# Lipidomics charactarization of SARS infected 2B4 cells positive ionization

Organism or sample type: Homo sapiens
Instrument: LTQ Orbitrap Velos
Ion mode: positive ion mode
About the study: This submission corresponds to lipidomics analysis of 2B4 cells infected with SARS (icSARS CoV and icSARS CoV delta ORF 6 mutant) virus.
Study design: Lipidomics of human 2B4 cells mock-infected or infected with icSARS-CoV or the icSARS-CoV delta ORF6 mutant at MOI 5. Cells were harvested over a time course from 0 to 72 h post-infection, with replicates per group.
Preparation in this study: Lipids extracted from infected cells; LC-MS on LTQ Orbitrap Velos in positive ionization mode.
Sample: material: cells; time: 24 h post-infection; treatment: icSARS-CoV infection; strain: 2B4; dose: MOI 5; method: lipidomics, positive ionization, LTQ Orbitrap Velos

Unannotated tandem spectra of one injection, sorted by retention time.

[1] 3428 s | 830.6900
mass|Intensity
184.0166|100
184.9935|17
186.0430|4
446.4216|3
645.6856|3
668.7155|9
689.7646|10
771.6223|9
772.5306|3
787.6323|13
788.6387|3
812.7497|21

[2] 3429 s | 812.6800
mass|Intensity
128.9676|3
184.0717|96
185.0745|4
196.1975|3
207.9973|6
224.1411|3
251.0256|3
252.2668|18
253.2689|13
264.2663|100
265.2696|87
266.2731|22
282.2784|8
283.2805|8
430.1929|3
472.0127|3
477.1342|3
620.6352|3
631.6199|4
632.6198|10
634.6302|6
741.5163|3

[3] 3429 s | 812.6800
mass|Intensity
184.0476|4
264.2635|3
265.2681|3
619.7031|4
620.6995|5
627.6108|19
630.7258|17
631.7173|62
632.6904|100
633.6893|7
634.6995|10
648.7317|7
649.7067|27
650.6882|45
752.6880|3
753.6348|5
794.7245|2

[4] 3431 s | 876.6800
mass|Intensity
184.0024|100
577.5176|26
603.5951|10
605.6899|2
691.7425|5
735.6381|15
794.6456|2
817.6979|7
858.9077|2
859.7644|5

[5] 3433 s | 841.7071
mass|Intensity
184.0438|100
340.0058|3
656.6179|14
700.7075|2
717.6644|5
718.7515|2
781.7440|2
782.5882|2
823.7602|30

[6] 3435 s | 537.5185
mass|Intensity
99.0966|5
113.0951|5
123.1150|4
127.0481|8
137.0915|4
141.0843|10
155.0728|18
169.1043|11
183.1572|5
225.1628|27
239.1528|11
263.2111|19
270.2930|5
281.1886|79
282.0457|11
282.9925|3
297.2980|20
299.2594|4
504.1255|28
505.1901|8
520.0702|100
521.1309|26

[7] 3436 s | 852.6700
mass|Intensity
101.1057|14
162.0663|12
184.0720|75
219.1662|14
423.1172|14
501.9790|13
530.3110|13
562.9930|13
657.3254|13
850.6024|13
852.6754|100

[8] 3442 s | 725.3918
mass|Intensity
333.3568|27
340.0167|22
351.3593|100
361.2986|7
362.2812|8
364.2907|28
365.3084|22
627.5716|2
666.5556|11
669.5659|2
706.6722|2
707.7293|23
708.4378|59

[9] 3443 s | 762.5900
mass|Intensity
184.0088|100
185.0255|19
186.0188|7
577.5673|11
621.6249|8

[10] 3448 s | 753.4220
mass|Intensity
339.9894|17
361.3481|40
362.2687|7
364.2530|4
365.2861|3
379.3777|100
390.3165|3
392.3074|37
393.3126|26
612.5851|3
709.5631|4
710.6155|2
734.6732|4
735.8293|20
736.4686|29

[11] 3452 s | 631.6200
mass|Intensity
264.2597|94
265.2444|39
282.2639|7
283.2412|3
366.3736|3
408.3987|3
600.6740|9
601.6829|16
612.6808|61
613.6578|100
614.8376|2

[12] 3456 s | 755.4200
mass|Intensity
280.3510|2
340.1125|10
341.1133|10
342.0580|14
362.4028|11
363.4245|18
364.3880|4
365.2908|3
379.3744|100
380.3965|51
381.3843|68
392.3379|3
393.2667|2
614.6606|7
696.5430|7
712.5867|6
725.4647|3
737.7228|25
738.4882|86

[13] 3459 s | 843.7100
mass|Intensity
184.0177|100
185.0139|22
186.0083|5
459.3066|4
505.2231|11
658.6236|5
758.3941|3
783.6295|2
784.6668|3
824.7788|13
825.7419|36

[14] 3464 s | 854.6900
mass|Intensity
183.9968|100
184.9659|7
655.6797|12
671.6332|2
712.7050|2
713.6763|40
757.7344|2
794.6224|11
795.7027|11
796.6194|5
836.8154|2
837.6974|3

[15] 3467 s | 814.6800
mass|Intensity
184.0078|100
185.0174|10
628.6379|4
629.5529|85
632.6865|2
633.7634|3
652.7629|6
673.5867|17
754.6703|2
755.5469|7
796.7081|22
797.6666|3

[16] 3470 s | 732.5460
mass|Intensity
184.0353|100
341.2924|10
364.2479|9
369.3156|2
392.2878|42
393.2534|5
394.2623|3
420.3356|13
591.5867|11
714.5889|11

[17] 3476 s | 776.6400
mass|Intensity
184.0385|100
185.0081|8
186.0226|2
385.2725|18
387.2952|5
390.2882|14
392.3331|52
577.5711|9
591.6030|23
635.6253|9
652.6227|2
733.6353|3
758.6099|9

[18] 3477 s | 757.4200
mass|Intensity
183.9977|30
342.0538|12
362.4442|17
363.3716|22
379.3567|26
380.3618|54
381.3568|100
382.3559|19
383.3684|12
390.3021|9
391.3489|10
392.2719|10
393.3631|10
573.6205|8
603.5510|19
616.7025|9
697.5637|58
698.5203|53
713.5328|9
738.8983|9
739.7631|29
740.4775|62

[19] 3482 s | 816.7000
mass|Intensity
184.0399|100
185.0109|10
797.7363|10
798.7344|19

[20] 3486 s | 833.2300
mass|Intensity
149.0434|17
167.0530|5
184.0717|100
185.0764|5
221.0820|21
222.0815|6
225.0413|9
239.0928|11
281.0487|17
282.0488|6
285.0072|15
286.0078|6
299.0591|24
300.0592|10
341.0147|6
342.0150|3
355.0667|45
356.0673|31
359.0244|12
360.0259|7
415.0333|6
416.0295|5

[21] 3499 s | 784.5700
mass|Intensity
184.0468|100
185.0105|4
337.3209|2
339.2653|2
390.2830|14
392.3028|30
393.3366|9
395.4017|4
420.3414|6
446.3599|12
448.3754|12
599.5096|4
600.6649|2
601.5700|5
643.6888|9
724.5694|14
725.5610|31
766.6808|12
767.5864|2

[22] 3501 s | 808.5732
mass|Intensity
184.0130|100
185.0837|3
361.2272|11
389.2787|7
392.2861|13
417.3296|6
420.2809|23
446.3750|3
448.3228|61
535.5546|7
537.5018|8
549.5620|3
623.6033|3
625.6095|10
628.6261|14
630.7185|7
646.6545|6
667.6993|17
749.5144|71
750.5824|5
789.9696|3
790.6204|15

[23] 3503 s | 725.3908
mass|Intensity
333.3282|25
339.9756|18
351.3339|100
361.2513|8
362.2446|10
364.2536|43
365.2622|34
601.6167|2
627.5773|2
666.5248|19
681.5833|2
706.4848|3
707.7449|26
708.3983|49

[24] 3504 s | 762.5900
mass|Intensity
184.0100|100
185.0118|20
185.9949|8
378.2832|2
577.5622|30
621.6880|5

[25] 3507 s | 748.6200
mass|Intensity
184.0030|100
184.9579|7
186.0188|2
364.2659|42
385.2673|16
390.2808|4
563.6328|2
607.5965|13
730.5691|7

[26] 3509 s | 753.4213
mass|Intensity
339.9969|17
361.3649|32
362.3283|3
379.3779|100
392.2874|7
393.3100|6
735.1094|3
736.3611|45

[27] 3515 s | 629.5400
mass|Intensity
145.0414|2
173.1554|2
175.1411|3
189.1940|2
203.1773|3
215.1819|2
262.3143|4
264.2167|11
271.2330|13
289.3206|7
309.3109|2
327.3797|4
341.2737|100
342.2828|45
343.2996|26
345.2899|25
361.2898|2
555.5778|3
573.5510|5
611.6416|8
612.6110|13

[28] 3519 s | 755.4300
mass|Intensity
339.9812|13
341.0340|8
342.0680|16
361.3383|30
362.3035|17
363.3118|32
364.3036|13
379.3556|97
380.3961|46
381.3505|78
392.2821|46
393.2798|41
394.2545|8
571.6516|5
614.6377|41
695.4949|30
696.5319|42
699.5543|8
712.6780|7
736.2797|5
737.5865|36
738.4218|100

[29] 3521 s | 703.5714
mass|Intensity
184.0262|100
339.2477|3
340.2625|3
364.2373|14
365.2316|12
497.3369|4
685.6122|19

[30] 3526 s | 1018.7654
mass|Intensity
358.3327|18
411.1769|16
512.0043|22
627.6810|22
632.6075|16
655.5190|15
667.4979|17
676.8733|22
681.7885|15
706.3084|20
726.4412|17
800.7852|41
866.7879|62
881.6053|19
882.6400|50
888.9280|16
916.9662|23
933.6829|100
983.7396|27
987.2190|18
1000.1878|20
1000.9082|88

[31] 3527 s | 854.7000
mass|Intensity
184.0116|40
185.0248|2
655.5984|3
711.6649|5
712.7414|10
713.6920|100
794.6310|6
795.6245|11
796.7063|3

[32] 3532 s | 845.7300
mass|Intensity
184.0320|100
185.0107|16
185.9857|4
507.3086|3
660.6469|10
683.7488|2
785.7231|2
786.6953|4
787.6049|2
826.7653|4
827.7437|11

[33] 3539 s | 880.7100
mass|Intensity
184.0050|100
185.0514|6
282.9248|2
286.9653|2
579.5536|7
592.5350|4
607.8042|2
621.6028|11
697.6909|2
737.7234|3
738.9520|2
739.7434|32
793.5680|7
794.5068|2
798.7963|3
821.6955|6
862.3685|3
863.5441|13

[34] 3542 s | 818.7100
mass|Intensity
184.0388|100
185.0054|23
186.0418|9
547.6172|2
633.6412|19
677.6653|3
759.6841|5
799.7879|4
800.7772|18

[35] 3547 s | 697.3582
mass|Intensity
254.0265|6
255.2070|4
305.2708|13
311.2523|5
312.3072|2
323.3208|80
339.9776|20
573.5284|9
599.6164|8
640.4615|2
641.6345|13
678.6448|19
680.0950|100
681.0250|2

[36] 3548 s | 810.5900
mass|Intensity
183.9966|49
184.9375|3
264.2224|4
420.3215|4
448.3275|11
474.4625|3
523.5208|2
537.4283|6
551.4882|3
618.6760|6
625.5413|17
627.6401|5
629.7935|3
630.6486|100
632.6565|11
648.6431|45
669.6235|8
750.5803|9
751.5582|38
752.6159|3
792.5865|6
793.5788|3

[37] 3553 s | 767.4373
mass|Intensity
184.0167|26
184.9887|4
339.9930|16
375.3979|34
393.3837|100
526.3976|2
625.5825|5
626.5786|40
627.6494|2
642.6212|2
707.5401|10
708.5515|6
711.6376|2
748.9166|3
750.3052|38

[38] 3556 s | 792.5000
mass|Intensity
184.0300|60
184.9765|6
321.9948|20
323.0030|4
417.4478|14
418.4729|44
435.4556|34
436.4423|100
521.4929|3
552.4578|2
605.5889|7
606.6318|11
607.5905|57
650.6422|2
651.5820|92
667.6808|2
668.6956|2
732.6462|3
733.5421|8
748.6883|2
774.5966|7
775.4845|27

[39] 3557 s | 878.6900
mass|Intensity
184.0184|100
577.6053|9
578.6254|3
579.5896|8
592.5522|3
605.7026|10
695.7367|3
737.6821|89
747.7668|2
761.7174|5
791.6959|3
796.6662|2
819.7632|8
860.7606|2
861.7542|3

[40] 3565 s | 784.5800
mass|Intensity
184.0219|100
184.9634|4
390.2886|6
392.3019|12
393.3718|5
395.4287|3
446.3605|8
448.4570|3
599.6510|4
601.5513|5
643.5989|7
724.5609|11
725.5447|35
766.6089|7

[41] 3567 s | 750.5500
mass|Intensity
184.0718|100
185.0754|24
186.0760|9
266.2808|2
361.2703|3
364.2572|3
387.2854|12

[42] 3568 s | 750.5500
mass|Intensity
184.0365|17
185.0387|5
266.2639|2
359.2803|9
361.2701|19
364.2650|100
365.2414|9
366.2908|3
386.2930|3
387.3033|50
390.2724|80
392.2876|29
609.5550|15
626.6412|3
707.5096|3
732.5755|37

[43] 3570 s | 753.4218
mass|Intensity
339.9829|17
361.3279|40
362.2659|9
364.2687|6
365.2535|4
379.3561|100
389.3139|3
390.3589|4
392.2872|39
393.2737|28
612.5842|5
697.5612|3
709.6489|2
734.7329|4
735.7282|21
736.4396|37

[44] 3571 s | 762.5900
mass|Intensity
184.0151|100
185.0048|23
186.0154|8
577.5612|16

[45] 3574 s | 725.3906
mass|Intensity
333.3481|27
339.9771|22
351.3594|100
361.2632|22
362.2595|26
364.2635|94
365.2648|73
366.2689|2
600.5933|3
601.5878|5
627.6649|6
666.5178|47
669.5800|6
681.5416|7
682.6221|5
706.5994|6
707.5979|35
708.3907|57

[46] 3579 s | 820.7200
mass|Intensity
184.0069|100
185.0192|29
186.0079|16
187.0613|2
547.6183|2
549.5055|8
635.6534|3
679.6745|4
761.6367|4
801.8579|4
802.8478|13

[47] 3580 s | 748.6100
mass|Intensity
184.0068|100
185.0190|7
186.1228|2
364.2487|68
385.2406|27
390.2967|7
563.6157|4
607.5852|20
730.5419|13

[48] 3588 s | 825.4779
mass|Intensity
184.0282|7
451.4826|85
525.4514|2
526.4454|2
549.5188|14
550.5219|20
551.4932|6
552.4727|5
553.4488|3
554.4655|4
579.5152|3
580.4885|4
644.6763|3
645.6833|2
684.6453|4
765.6066|8
766.6069|6
807.0717|4
807.8845|11
808.5021|100
809.1339|3

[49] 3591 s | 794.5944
mass|Intensity
184.0435|100
185.0432|2
264.3187|6
521.4523|4
523.5384|7
526.4226|2
535.5081|2
549.6193|3
609.6539|2
614.7469|13
616.7096|2
632.7260|5
653.6040|91
735.5682|23
776.6324|4

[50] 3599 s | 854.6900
mass|Intensity
184.0133|77
185.0274|2
655.6003|9
712.7079|2
713.6960|100
794.6650|7
795.6561|9
796.6529|14
836.9182|2
837.6698|3

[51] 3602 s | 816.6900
mass|Intensity
184.0172|100
185.0090|9
631.5997|5
675.6597|26
757.5778|3
797.7314|8
798.7352|16

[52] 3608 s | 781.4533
mass|Intensity
183.9976|7
339.9534|13
389.3826|39
392.2597|5
393.2543|3
407.3863|100
420.2919|4
421.3276|3
640.5776|4
656.6584|38
657.6429|23
721.4936|9
722.4894|5
762.7331|2
763.7945|8
764.4269|24

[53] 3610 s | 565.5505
mass|Intensity
113.1475|8
127.0581|11
137.1380|4
141.0831|14
151.1173|4
155.1593|16
169.1042|23
183.1446|19
197.1557|14
211.2385|6
225.2724|3
239.1674|14
253.1716|41
257.2042|4
281.2552|8
291.2587|30
297.2176|31
309.2463|100
341.3434|5
547.5195|9
548.4472|4
556.8706|3

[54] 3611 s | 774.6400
mass|Intensity
184.0013|100
184.9039|4
385.2421|4
390.2657|11
589.6215|2
633.5861|14
731.5125|7
756.5193|2

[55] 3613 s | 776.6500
mass|Intensity
184.0268|100
185.0152|4
385.2658|18
387.2780|5
390.2753|14
392.2880|49
577.5685|7
591.5768|23
635.5501|9
652.6713|2
733.5977|2
758.5679|9

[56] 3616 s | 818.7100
mass|Intensity
184.0228|100
184.9660|14
633.6328|2
799.9041|2
800.7725|11

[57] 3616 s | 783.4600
mass|Intensity
184.0216|40
184.9491|3
340.0565|13
340.9652|7
341.9876|14
389.4006|36
390.3959|22
391.4062|33
407.4002|100
408.4128|56
409.4200|91
599.6087|15
600.6389|8
642.7075|2
658.6321|5
723.5299|86
724.5314|53
765.2592|7
766.4209|74

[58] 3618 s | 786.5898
mass|Intensity
184.0458|100
185.0726|2
339.2913|5
364.2750|4
390.3248|2
392.3015|77
395.3400|24
420.3490|7
448.3749|28
474.3853|5
476.4150|2
601.6188|3
645.6066|3
768.6939|17

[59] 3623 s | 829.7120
mass|Intensity
184.0216|100
185.0204|4
630.5683|5
667.7054|9
688.6760|17
770.6146|2
771.6000|3
811.7557|22

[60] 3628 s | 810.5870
mass|Intensity
184.0513|68
184.9689|3
448.3971|3
523.5444|3
537.5260|9
551.5696|5
565.6456|4
603.6833|3
618.6285|5
625.5726|25
627.6547|11
630.6719|100
632.7093|12
648.6797|44
669.6178|7
750.6910|12
751.5952|64
752.7032|7
766.7299|4
767.6633|9
792.9658|4
793.7541|5

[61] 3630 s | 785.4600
mass|Intensity
184.0133|100
185.0602|8
341.9902|4
343.0103|3
389.4727|3
390.4021|10
391.3867|15
392.3194|4
393.3082|5
407.4268|11
408.4423|19
409.4227|39
410.4941|9
411.4875|4
447.2861|3
600.5568|4
601.5990|5
724.5788|4
725.5369|33
726.5624|16
767.6752|8
768.4566|19

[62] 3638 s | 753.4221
mass|Intensity
339.9872|18
361.3550|45
362.2678|12
364.2708|8
365.2658|7
379.3822|100
389.4354|3
390.4546|5
392.3004|55
393.3084|48
612.6071|7
628.6215|2
694.5455|2
697.6298|3
709.6628|3
710.6395|4
734.6469|4
735.7605|29
736.5015|34

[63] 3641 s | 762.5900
mass|Intensity
184.0374|100
185.0173|24
186.0163|9
378.3549|3
577.5498|28
621.6531|13
